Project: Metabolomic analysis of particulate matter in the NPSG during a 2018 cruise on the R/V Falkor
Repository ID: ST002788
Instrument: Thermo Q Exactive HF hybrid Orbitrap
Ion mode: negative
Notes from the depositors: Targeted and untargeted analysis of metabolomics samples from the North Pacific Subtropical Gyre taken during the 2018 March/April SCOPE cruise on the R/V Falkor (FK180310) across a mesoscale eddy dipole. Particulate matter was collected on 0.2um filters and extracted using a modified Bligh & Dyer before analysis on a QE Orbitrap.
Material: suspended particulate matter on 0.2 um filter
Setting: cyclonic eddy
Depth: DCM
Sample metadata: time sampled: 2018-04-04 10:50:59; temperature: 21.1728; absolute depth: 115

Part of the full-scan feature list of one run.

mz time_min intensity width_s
98.024 0.08 6.9e5 4
75.008 0.08 5.7e5 4
74.024 0.08 5.1e5 4
100.039 0.08 4.1e5 5
96.008 0.08 3.9e5 5
114.018 0.08 3.0e5 4
72.992 0.08 3.0e5 4
96.911 0.08 2.4e5 4
94.913 0.08 1.8e5 4
128.032 0.12 5.5e5 9
85.028 0.12 3.8e5 20
134.894 0.14 5.0e5 5
356.904 0.14 3.4e5 7
134.972 0.14 2.7e5 16
417.846 0.14 2.6e5 6
185.976 0.14 2.0e5 40
60.957 0.15 2.4e5 13
213.073 0.15 1.3e5 15
194.905 0.17 3.6e5 14
117.018 0.17 1.9e5 14
214.080 0.17 1.3e5 6
418.839 0.17 1.1e5 10
96.969 0.17 1.1e5 8
72.008 0.18 1.5e5 15
219.124 0.18 9.4e4 7
61.009 0.20 1.7e5 39
183.067 0.20 1.5e5 18
101.034 0.20 1.2e5 13
229.145 0.21 1.6e5 10
409.868 0.21 1.2e5 6
227.404 0.23 2.4e5 20
275.114 0.23 1.5e5 20
293.176 0.23 1.2e5 22
134.035 0.24 5.3e5 5
461.838 0.24 1.8e5 6
60.974 0.24 1.6e5 12
121.040 0.24 1.5e5 16
146.035 0.24 1.3e5 6
125.035 0.28 1.5e5 7
60.870 0.29 5.6e5 8
61.036 0.31 2.5e5 49
60.979 0.31 1.8e5 13
391.198 0.32 1.6e5 10
121.028 0.32 1.4e5 39
124.998 0.32 1.1e5 15
60.947 0.34 3.2e5 56
115.039 0.34 1.8e5 99
61.002 0.35 6.1e5 5
217.072 0.35 1.0e5 9
229.108 0.37 1.7e5 27
90.009 0.37 1.3e5 5
210.059 0.37 1.1e5 6
214.080 0.37 9.9e4 10
168.004 0.37 8.2e4 9
65.013 0.38 5.1e5 13
108.019 0.38 1.3e5 8
241.108 0.40 1.7e5 16
315.146 0.40 1.4e5 18
507.836 0.40 1.4e5 7
726.749 0.40 1.3e5 7
157.086 0.40 1.2e5 11
526.829 0.41 1.5e5 7
222.915 0.41 8.0e4 10
273.098 0.43 1.3e5 12
128.034 0.43 9.9e4 4
418.866 0.44 1.2e5 10
227.129 0.46 1.8e5 39
198.078 0.46 1.7e5 8
61.017 0.47 6.9e5 7
227.396 0.47 2.0e5 14
303.903 0.47 1.7e5 10
60.957 0.49 3.0e5 19
331.177 0.49 1.8e5 86
60.974 0.49 1.4e5 16
111.044 0.49 1.4e5 5
95.985 0.49 1.3e5 20
587.798 0.50 1.5e5 12
250.921 0.50 1.3e5 18
245.139 0.50 8.9e4 5
83.049 0.52 1.3e5 20
90.970 0.52 1.1e5 11
73.028 0.54 3.0e5 93
352.895 0.54 1.3e5 15
286.891 0.55 1.1e5 18
199.134 0.55 7.9e4 12
114.935 0.57 4.7e5 29
180.926 0.57 1.4e5 11
60.974 0.57 1.4e5 24
305.125 0.57 1.1e5 11
65.997 0.58 6.5e5 4
150.066 0.58 6.4e5 5
121.051 0.58 6.3e5 5
131.035 0.58 6.3e5 5
148.051 0.58 6.3e5 5
81.045 0.58 6.1e5 5
134.035 0.58 6.0e5 5
171.067 0.58 6.0e5 5
110.035 0.58 6.0e5 4
163.062 0.58 5.7e5 6
123.055 0.58 5.5e5 5
